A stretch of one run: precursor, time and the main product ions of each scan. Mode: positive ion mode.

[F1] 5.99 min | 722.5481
strong (>30%): 722.5413
medium (5-30%): 502.4941 520.5063 693.0103
weak (<5%): 184.0730 185.0771 264.2726 280.2587 362.2563 462.8009 463.2930 503.4889 638.4296 652.4688 682.4413 690.7615 697.4879 703.5576 703.5850

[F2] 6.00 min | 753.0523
strong (>30%): 184.0730 666.4791 703.5697 725.5533
medium (5-30%): 542.4907 619.4664 667.4819 703.6207 726.5492 743.4656 753.0539
weak (<5%): 502.4982 705.5753

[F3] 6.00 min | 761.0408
strong (>30%): 184.0718 703.5706 761.0301

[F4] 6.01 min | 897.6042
strong (>30%): 703.5719
medium (5-30%): 184.0726 897.5988

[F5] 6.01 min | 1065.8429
strong (>30%): 703.5701 725.5508 1065.8353
medium (5-30%): 184.0735 666.4935 704.5726 780.5536
weak (<5%): 542.4776 717.5925

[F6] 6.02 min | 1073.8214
strong (>30%): 1073.8323
medium (5-30%): 722.5506
weak (<5%): 520.4952 703.5674 703.5898 725.5588 741.5366 741.5528 780.5517

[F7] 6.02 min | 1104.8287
strong (>30%): 703.5701 704.5756 725.5504 726.5577 1104.8312
medium (5-30%): 184.0727 666.4872 727.5541 780.5328 802.5226 803.5347
weak (<5%): 778.5212

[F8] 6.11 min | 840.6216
strong (>30%): 782.5649
medium (5-30%): 184.0735 840.6177

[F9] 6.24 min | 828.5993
strong (>30%): 645.4839 769.4759
medium (5-30%): 623.4983 770.5653
weak (<5%): 184.0733 806.5667

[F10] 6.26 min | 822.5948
strong (>30%): 764.5557 822.5935
medium (5-30%): 184.0735

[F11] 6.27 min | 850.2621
strong (>30%): 355.0685 371.0985 429.0920 445.1193
medium (5-30%): 184.0732 223.0654 266.9965 281.0506 297.0824 341.0151 503.1049 503.1300 519.1333 593.1469 792.5641 806.5511 815.1984 815.2239
weak (<5%): 806.5837

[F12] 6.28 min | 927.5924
strong (>30%): 733.5546 927.5854
medium (5-30%): 184.0742 732.5479 806.5627

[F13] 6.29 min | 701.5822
strong (>30%): 521.5118 683.5593
medium (5-30%): 184.0731 264.2678 265.2707 282.2775 684.4723
weak (<5%): 503.5096

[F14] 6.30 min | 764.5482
strong (>30%): 579.5318 623.4997
medium (5-30%): 184.0727

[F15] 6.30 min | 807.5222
strong (>30%): 184.0730 185.0762
medium (5-30%): 125.0000 804.9767

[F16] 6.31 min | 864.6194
strong (>30%): 806.5662
medium (5-30%): 184.0732 864.6199

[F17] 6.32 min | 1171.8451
strong (>30%): 782.5657 783.5672 804.5454 806.5630 1171.8357
medium (5-30%): 184.0721 717.5842 718.5931 719.5872 719.6066 720.5494 732.5439 744.5396 745.4738 754.5491 758.5628 759.5621 805.5430 807.5685 828.5276 828.5598 977.6037

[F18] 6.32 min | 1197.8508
strong (>30%): 782.5644 783.5673 806.5625 807.5693
medium (5-30%): 184.0731 784.5739 804.5449 805.5512 828.5491 829.5536 832.5870 1197.8435
weak (<5%): 780.5404 808.5720

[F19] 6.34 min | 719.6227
strong (>30%): 184.0731 185.0760
medium (5-30%): 186.0775
weak (<5%): 701.5843

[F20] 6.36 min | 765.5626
strong (>30%): 624.5030
medium (5-30%): 580.5338 623.4984
weak (<5%): 579.5301

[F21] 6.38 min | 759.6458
strong (>30%): 184.0730 185.0755
medium (5-30%): 86.0979 125.0000 184.8500 184.9627 497.3409 757.1348
weak (<5%): 496.3388

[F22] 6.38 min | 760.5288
strong (>30%): 184.0731 185.0760 186.0778
medium (5-30%): 124.9999 758.1345

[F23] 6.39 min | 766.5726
strong (>30%): 758.5666 766.5692
medium (5-30%): 184.0733 625.5090

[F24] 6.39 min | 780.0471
strong (>30%): 184.0734 758.5674 759.5707 760.5728
medium (5-30%): 185.0771 597.4840 721.4734

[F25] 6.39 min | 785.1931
strong (>30%): 184.0734
medium (5-30%): 185.0768 186.0779 782.5610

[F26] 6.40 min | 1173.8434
strong (>30%): 758.5676 759.5688 780.5433 782.5669 783.5688 806.5621 1173.8499
medium (5-30%): 184.0742 781.5489 784.5728 804.5496 805.5411 807.5718 808.5830 830.5562 831.5631
weak (<5%): 796.5826

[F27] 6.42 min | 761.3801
strong (>30%): 184.0735 185.0764 186.0777
weak (<5%): 187.0808 759.1332

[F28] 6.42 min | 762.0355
strong (>30%): 184.0733 185.0766 186.0775
weak (<5%): 124.9993 187.0813

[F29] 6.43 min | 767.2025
strong (>30%): 758.5641
medium (5-30%): 184.0730 759.5698

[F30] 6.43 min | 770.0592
strong (>30%): 184.0728 758.5640 759.5692
medium (5-30%): 580.5355 581.5399 597.4831 598.4880 721.4735 722.4744 760.5704 770.0574

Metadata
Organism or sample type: Homo sapiens
Study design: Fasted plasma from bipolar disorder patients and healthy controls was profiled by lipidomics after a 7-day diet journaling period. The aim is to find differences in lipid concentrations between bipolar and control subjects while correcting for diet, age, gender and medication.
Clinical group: healthy control
Method: positive mode QTOF
Material: fasted plasma
Title: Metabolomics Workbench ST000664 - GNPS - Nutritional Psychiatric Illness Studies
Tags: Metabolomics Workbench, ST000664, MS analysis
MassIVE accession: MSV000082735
